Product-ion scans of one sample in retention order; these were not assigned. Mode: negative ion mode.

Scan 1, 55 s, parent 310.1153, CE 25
- (89.0236, 100)
- (101.0240, 5)
- (119.0340, 8)
- (242.1766, 19)
- (264.1592, 25)

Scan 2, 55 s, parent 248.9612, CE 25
- (112.9849, 100)
- (181.0505, 7)
- (181.0699, 7)
- (203.0828, 6)

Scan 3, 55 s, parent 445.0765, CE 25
- (89.0236, 15)
- (93.0337, 47)
- (104.9530, 9)
- (112.9851, 18)
- (148.8290, 5)
- (157.0116, 71)
- (188.8135, 5)
- (245.0638, 9)
- (259.0782, 15)
- (271.0782, 22)
- (287.0728, 57)
- (288.0799, 67)
- (288.1093, 7)
- (445.0764, 100)

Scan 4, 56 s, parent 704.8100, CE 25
- (112.9850, 100)
- (180.9731, 38)
- (248.9610, 89)
- (264.9355, 12)
- (316.9460, 24)
- (403.2158, 5)
- (403.6821, 6)

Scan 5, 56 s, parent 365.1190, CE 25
- (112.9850, 100)
- (128.9594, 15)
- (169.0985, 7)
- (271.0771, 23)
- (287.1414, 7)
- (365.1207, 16)

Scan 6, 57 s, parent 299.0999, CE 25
- (154.9472, 5)
- (196.9942, 35)
- (213.8357, 5)
- (239.0419, 100)
- (257.0527, 20)
- (299.1002, 17)

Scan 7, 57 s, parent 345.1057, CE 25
- (92.9276, 7)
- (102.9562, 11)
- (167.9275, 6)
- (196.9946, 8)
- (217.8773, 7)
- (235.1457, 7)
- (239.0419, 100)
- (257.0528, 21)
- (299.0994, 93)
- (311.1628, 22)

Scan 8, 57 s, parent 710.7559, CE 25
- (102.9487, 17)
- (102.9558, 89)
- (112.9848, 100)
- (170.9439, 33)
- (186.0379, 35)
- (237.1966, 20)
- (238.9323, 75)
- (248.9612, 28)
- (254.9046, 19)
- (322.8945, 24)
- (444.7436, 22)
- (526.0386, 24)

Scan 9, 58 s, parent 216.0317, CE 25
- (132.0123, 5)
- (148.0433, 100)

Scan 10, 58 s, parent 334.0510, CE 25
- (112.9847, 100)
- (113.9884, 28)
- (130.0875, 43)
- (134.1122, 12)
- (198.0752, 41)
- (214.1674, 25)
- (214.1872, 16)

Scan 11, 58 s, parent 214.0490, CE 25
- (78.9582, 6)
- (86.0643, 2)
- (88.0397, 13)
- (128.0345, 4)
- (130.0613, 9)
- (130.0865, 13)
- (140.0114, 38)
- (146.0456, 22)
- (152.9953, 15)
- (154.9472, 5)
- (166.8530, 2)
- (168.0276, 9)
- (168.0661, 5)
- (214.0487, 100)

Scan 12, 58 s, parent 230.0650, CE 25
- (89.0236, 36)
- (118.0503, 100)
- (146.0456, 10)
- (165.9786, 4)
- (186.0384, 5)
- (230.0656, 16)

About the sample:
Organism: Homo sapiens
Instrument: ABI Sciex 6600 TripleTOF
Study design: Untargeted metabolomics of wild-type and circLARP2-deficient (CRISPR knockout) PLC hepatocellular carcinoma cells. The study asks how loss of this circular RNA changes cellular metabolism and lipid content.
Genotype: circLARP2 knockout
Strain: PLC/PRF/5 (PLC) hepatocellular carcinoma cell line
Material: Cultured cells
Run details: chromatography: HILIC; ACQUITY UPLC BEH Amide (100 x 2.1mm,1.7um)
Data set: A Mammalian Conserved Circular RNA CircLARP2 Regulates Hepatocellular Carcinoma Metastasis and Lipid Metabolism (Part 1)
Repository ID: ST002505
